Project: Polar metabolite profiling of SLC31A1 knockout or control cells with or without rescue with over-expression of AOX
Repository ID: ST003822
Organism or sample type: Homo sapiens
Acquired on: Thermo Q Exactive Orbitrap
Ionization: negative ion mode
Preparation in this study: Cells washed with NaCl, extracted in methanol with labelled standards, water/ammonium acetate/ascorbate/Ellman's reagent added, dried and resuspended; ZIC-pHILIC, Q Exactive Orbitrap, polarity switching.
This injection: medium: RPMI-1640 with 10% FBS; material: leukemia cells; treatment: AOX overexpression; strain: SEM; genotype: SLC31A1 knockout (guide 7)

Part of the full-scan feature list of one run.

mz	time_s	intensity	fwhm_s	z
154.048	296	1.4e6	9	-
138.943	299	1.2e6	6	-
76.748	300	1.5e6	22	-
306.939	301	1.1e6	6	-
259.949	301	8.9e5	6	-
235.978	301	1.0e6	10	-
303.958	304	1.0e6	19	-
176.984	304	1.7e6	9	-
246.985	304	1.3e6	4	-
307.129	306	1.5e6	8	-
259.095	306	8.7e5	4	-
234.985	313	1.7e6	6	-
259.949	313	9.1e5	6	-
428.935	314	1.3e6	21	-
235.978	315	1.7e6	10	-
156.996	315	1.5e6	13	-
206.990	315	1.5e6	7	-
302.015	315	6.8e5	6	-
292.965	316	8.2e5	16	-
140.990	316	1.4e6	7	-
176.984	316	1.4e6	6	-
246.986	316	1.0e6	6	-
258.027	319	1.5e6	4	-
87.997	319	1.6e6	4	-
246.023	321	1.2e6	9	-
416.947	321	8.0e5	4	-
151.052	321	7.1e5	6	-
273.006	322	1.4e6	12	-
277.009	322	5.7e5	9	-
135.057	324	1.7e6	19	-
222.982	324	8.5e5	12	-
159.030	327	1.2e6	24	-
90.028	327	1.1e6	37	-
261.062	327	7.2e5	11	-
194.011	327	5.7e5	6	-
380.987	327	3.6e5	4	-
122.025	328	8.9e5	44	-
338.958	328	8.4e5	9	-
151.994	328	5.9e5	7	-
230.009	328	5.7e5	6	-
189.980	328	5.5e5	6	-
256.046	329	4.1e5	4	-
200.984	329	6.2e5	6	-
228.997	329	4.5e5	6	-
302.015	329	3.5e5	3	-
394.880	331	9.0e5	4	-
395.914	331	8.9e5	7	-
179.996	331	8.0e5	15	-
168.046	331	6.0e5	7	-
258.019	332	1.1e6	18	-
201.002	332	7.9e5	18	-
234.970	332	6.2e5	6	-
235.978	332	5.1e5	5	-
139.030	332	4.7e5	15	-
812.925	334	8.0e5	7	-
259.949	335	2.9e5	10	-
261.011	335	1.9e5	6	-
200.013	335	7.1e5	21	-
234.985	335	6.7e5	6	-
76.748	335	4.0e5	10	-
260.013	337	3.8e5	10	-
277.991	337	1.6e6	18	-
87.997	337	1.1e6	7	-
175.486	337	9.4e5	10	-
184.023	337	7.6e5	18	-
353.975	337	6.6e5	6	-
394.752	338	1.4e6	3	-
310.980	338	4.0e5	3	-
189.992	338	6.8e5	18	-
154.996	340	1.7e6	9	-
141.020	340	1.4e6	24	-
145.014	340	1.4e6	18	-
150.002	340	8.0e5	32	-
153.946	340	5.4e5	9	-
259.970	341	1.3e6	15	-
152.984	341	1.0e6	12	-
395.995	341	1.0e6	9	-
78.906	341	5.5e5	15	-
307.129	341	5.4e5	7	-
200.984	341	5.4e5	9	-
85.030	343	9.4e5	37	-
258.026	343	7.5e5	12	-
215.988	343	6.4e5	15	-
189.979	343	6.0e5	9	-
244.007	343	2.9e5	4	-
394.897	344	1.7e6	21	-
260.014	344	3.6e5	6	-
175.486	344	6.9e5	9	-
188.984	344	5.1e5	7	-
202.987	346	9.1e5	7	-
270.042	346	5.7e5	7	-
395.927	347	6.7e5	53	-
306.842	347	3.3e5	6	-
394.752	347	1.6e6	5	-
277.995	347	1.5e6	21	-
257.869	347	1.5e6	9	-
306.967	347	1.4e6	6	-
71.014	347	7.7e5	10	-
225.997	347	6.3e5	7	-
153.946	347	4.8e5	7	-
128.035	349	9.4e5	37	-
594.980	350	6.6e5	9	-
76.748	350	3.7e5	9	-
289.038	351	7.5e5	4	-
587.995	351	3.3e5	7	-
88.107	352	4.8e5	6	-
228.008	352	4.3e5	9	-
277.009	352	4.0e5	18	-
102.020	353	1.1e6	31	-
123.009	353	4.1e5	29	-
243.990	353	3.9e5	9	-
394.883	354	6.9e5	6	-
154.048	354	3.8e5	6	-
87.997	356	6.7e5	12	-
88.106	356	3.1e5	9	-
258.097	357	4.1e5	7	-
399.962	357	2.4e5	16	-
153.992	357	1.6e6	10	-
152.985	357	8.8e5	7	-
255.233	357	7.3e5	31	-
257.870	357	7.0e5	10	-
395.185	357	6.7e5	7	-
246.023	357	6.4e5	26	-
395.942	357	5.8e5	16	-
108.003	357	5.3e5	7	-
203.083	357	4.7e5	13	-
127.004	357	3.3e5	29	-
257.996	359	1.5e6	16	-
154.985	359	1.4e6	6	-
222.982	359	5.8e5	4	-
141.020	359	5.3e5	9	-
135.030	359	5.3e5	25	-
156.996	359	3.9e5	12	-
335.017	359	3.9e5	10	-
134.007	359	3.7e5	9	-
248.974	359	3.3e5	4	-
415.011	359	3.2e5	16	-
232.993	359	2.9e5	4	-
306.843	359	2.5e5	11	-
395.052	360	7.2e5	7	-
396.909	360	3.6e5	9	-
106.996	360	9.9e5	6	-
395.170	360	9.2e5	9	-
154.996	360	7.6e5	31	-
458.909	360	5.0e5	19	-
156.001	360	4.5e5	15	-
153.945	360	3.3e5	12	-
154.047	360	2.7e5	24	-
586.993	362	1.2e6	17	-
395.036	362	1.0e6	18	-
618.961	362	2.3e5	4	-
228.951	362	4.5e5	16	-
409.045	362	4.5e5	8	-
429.937	362	3.5e5	19	-
289.038	362	3.0e5	6	-
259.970	362	2.5e5	19	-
283.264	362	2.3e5	3	-
182.995	363	4.3e5	12	-
274.000	363	2.4e5	6	-
217.021	365	4.9e5	31	-
121.051	365	3.8e5	13	-
261.062	365	3.0e5	20	-
143.108	365	2.7e5	6	-
202.987	365	2.2e5	7	-
365.999	366	1.8e5	24	-
152.985	366	6.0e5	10	-
822.914	366	5.0e5	16	-
379.979	366	4.6e5	16	-
232.993	366	3.0e5	13	-
123.986	366	2.9e5	6	-
338.959	367	5.8e5	18	-
380.987	368	1.2e6	94	-
292.965	368	7.9e5	22	-
126.968	368	5.6e5	35	-
395.049	368	4.8e5	16	-
182.010	368	3.2e5	12	-
587.996	368	3.1e5	18	-
248.974	368	2.8e5	9	-
588.991	368	2.2e5	4	-
283.264	368	2.1e5	6	-
234.034	368	2.1e5	6	-
76.748	368	1.8e5	7	-
138.968	368	1.7e5	7	-
258.977	369	6.6e5	9	-
305.970	369	4.0e5	3	-
139.005	371	2.4e5	7	-
87.997	372	6.5e5	10	-
307.003	372	5.6e5	15	-
760.971	372	3.9e5	10	-
225.997	372	2.3e5	4	-
243.990	373	2.6e5	6	-
306.967	374	6.8e5	6	-
257.873	374	5.5e5	9	-
201.021	374	2.8e5	7	-
141.020	374	2.5e5	9	-
310.978	374	2.2e5	4	-
154.985	375	1.1e6	28	-
157.124	375	4.8e5	19	-
123.057	375	4.6e5	19	-
164.018	375	3.7e5	24	-
813.927	375	3.5e5	12	1
156.001	375	3.0e5	6	-
369.004	375	2.9e5	12	-
378.970	375	1.8e5	7	-
153.992	377	1.3e6	21	-
167.988	377	4.2e5	18	-
182.995	377	3.2e5	18	-
136.041	377	3.0e5	7	-
307.129	377	2.2e5	4	-
98.994	377	2.1e5	6	-
76.748	377	2.0e5	10	-
153.993	378	1.3e6	15	-
90.028	378	9.8e5	68	-
307.003	378	7.2e5	7	-
286.920	378	3.3e5	9	-
143.108	378	2.5e5	6	-
78.906	378	1.9e5	19	-
395.000	380	1.6e6	37	-
98.743	380	1.3e6	31	-
106.996	380	7.6e5	13	-
395.995	380	7.1e5	28	-
204.979	380	6.0e5	22	-
277.997	380	3.9e5	9	-
277.009	380	3.3e5	34	-
153.946	380	3.2e5	18	-
117.019	380	2.9e5	27	-
225.998	381	2.5e5	4	-
625.953	381	1.9e5	7	-
257.996	381	1.5e6	19	-
108.004	381	4.4e5	10	-
134.007	381	4.1e5	10	-
123.986	381	2.4e5	10	-
395.948	382	1.7e6	30	-
394.882	382	7.3e5	10	-
258.018	382	3.1e5	7	-
99.009	382	1.4e6	33	-
153.992	382	1.2e6	12	-
395.170	382	1.0e6	6	-
795.942	382	4.3e5	19	-
214.987	382	3.2e5	21	-
379.979	382	3.1e5	34	-
94.981	382	1.7e5	6	-
258.010	384	6.7e5	19	-
258.004	384	4.9e5	15	-
321.985	384	6.5e5	9	-
257.872	384	4.8e5	9	-
105.019	384	3.9e5	13	-
394.745	385	4.9e5	9	-
307.023	385	4.5e5	27	-
307.015	385	3.5e5	25	-
399.961	385	2.6e5	9	-
759.975	385	7.8e5	75	-
152.985	385	7.0e5	33	-
232.994	385	3.5e5	3	-
98.994	385	1.8e5	6	-
396.022	387	5.0e5	30	-
260.014	387	1.2e5	9	-
87.997	387	7.4e5	9	-
584.977	387	4.3e5	14	-
207.051	387	3.5e5	13	-
395.036	388	1.3e6	17	-
395.051	388	5.9e5	11	-
258.092	388	4.3e5	10	-
137.036	388	4.2e5	6	-
625.953	388	2.3e5	21	-
274.000	388	1.5e5	4	-
394.897	390	1.0e6	15	-
154.963	390	8.9e5	13	-
154.003	390	3.9e5	7	-
310.978	390	2.1e5	3	-
118.030	390	2.0e5	6	-
76.748	390	1.4e5	13	-
256.973	391	3.3e5	5	-
134.007	391	2.9e5	9	-
812.925	393	1.3e6	56	-
153.993	393	9.2e5	18	-
154.997	393	5.7e5	18	-
217.021	393	4.6e5	34	-
243.990	393	3.8e5	4	-
156.001	393	3.6e5	28	-
248.974	393	2.5e5	12	-
292.965	394	1.3e5	4	-
813.927	394	5.9e5	24	-
154.003	394	4.2e5	7	-
171.015	394	3.0e5	6	-
150.002	394	2.9e5	6	-
130.023	394	2.7e5	7	-
378.970	394	1.7e5	9	-
395.948	396	1.2e6	6	-
200.998	396	2.9e5	85	-
316.040	396	2.0e5	20	-
307.129	396	1.5e5	4	-
286.920	397	3.3e5	45	-
198.002	397	1.5e5	6	-
396.909	398	2.5e5	10	-
395.187	399	3.9e5	8	-
399.961	399	2.1e5	4	-
315.037	399	1.5e5	3	-
306.967	400	3.8e5	9	-
156.996	400	2.4e5	12	-
94.996	400	2.0e5	6	-
161.036	400	1.9e5	28	-
244.007	402	1.2e5	6	-
363.018	403	9.3e4	7	-
75.009	403	1.3e6	13	-
153.992	403	6.0e5	12	-
394.882	403	2.3e5	5	-
171.103	403	1.7e5	9	-
138.023	403	1.4e5	6	-
395.948	404	9.2e5	6	-
283.264	404	2.5e5	9	-
396.940	404	1.9e5	6	-
568.984	404	1.3e5	15	-
141.018	405	1.8e5	12	-
322.981	405	1.5e5	6	-
270.042	405	1.5e5	16	-
154.047	405	1.4e5	7	-
378.970	406	1.3e5	13	-
234.034	406	2.5e5	20	-
395.036	407	5.1e5	12	-
399.960	407	8.0e4	6	-
814.924	408	3.9e5	22	-
176.028	408	1.7e5	21	-
175.014	408	1.1e5	9	-
229.977	408	1.0e5	12	-
458.904	408	9.1e4	9	-
355.053	409	6.5e5	9	-
365.034	409	5.0e5	19	-
256.047	409	4.8e5	15	-
201.026	409	3.6e5	25	-
760.970	409	3.6e5	15	-
166.015	409	2.6e5	21	-
337.042	409	2.0e5	7	-
335.043	409	1.7e5	7	-
156.996	409	1.2e5	12	-
261.043	409	1.2e5	10	-
291.053	411	8.2e5	6	-
153.992	411	4.2e5	6	-
258.062	411	3.3e5	13	-
291.036	411	2.7e5	8	-
761.973	411	2.4e5	7	-
669.048	411	2.1e5	7	1
91.029	411	1.9e5	21	-
382.965	411	1.8e5	23	-
88.041	411	1.7e5	7	-
112.999	411	1.6e5	16	-
164.028	411	1.4e5	6	-
537.009	411	1.3e5	13	-
254.015	411	1.3e5	3	-
244.007	411	1.1e5	4	-
657.038	411	1.1e5	3	-
333.047	412	1.1e6	19	-
247.063	412	1.0e6	5	-
247.027	412	3.9e5	5	-
246.067	412	2.6e5	5	-
290.057	412	1.5e5	3	-
163.061	412	1.0e6	16	-
120.999	412	8.9e5	21	-
112.988	412	7.3e5	9	-
116.035	412	6.4e5	28	-
217.053	412	4.0e5	7	-
377.073	412	3.5e5	20	-
202.041	412	3.4e5	7	-
126.905	412	3.0e5	16	-
203.020	412	2.9e5	18	-
108.004	412	2.3e5	58	-
237.062	412	2.2e5	23	-
291.009	412	2.1e5	16	-
324.066	412	2.0e5	16	-
103.040	412	2.0e5	21	-
273.062	412	2.0e5	20	-
118.030	412	1.6e5	13	-
313.057	412	1.5e5	16	-
315.072	412	1.5e5	15	-
433.063	412	1.4e5	21	-
112.040	412	1.1e5	6	-
134.049	412	1.1e5	7	-
227.068	412	1.1e5	4	-
340.992	412	1.1e5	6	-
145.051	412	1.1e5	6	-
452.042	412	8.1e4	18	-
637.074	412	8.1e4	10	-
363.075	412	8.0e4	9	-
586.994	413	1.4e6	7	1
235.046	413	2.7e5	20	-
594.979	413	1.2e5	6	-
203.037	414	1.7e6	6	-
161.009	414	1.5e6	21	-
151.052	414	9.2e5	19	-
165.997	414	8.5e5	19	-
287.041	414	8.1e5	24	-
124.004	414	5.9e5	21	-
363.039	414	5.9e5	10	-
174.013	414	5.7e5	36	-
159.011	414	5.3e5	7	-
318.052	414	5.1e5	7	-
189.041	414	4.8e5	21	-
152.083	414	4.8e5	33	-
71.014	414	4.1e5	7	-
76.012	414	3.9e5	22	-
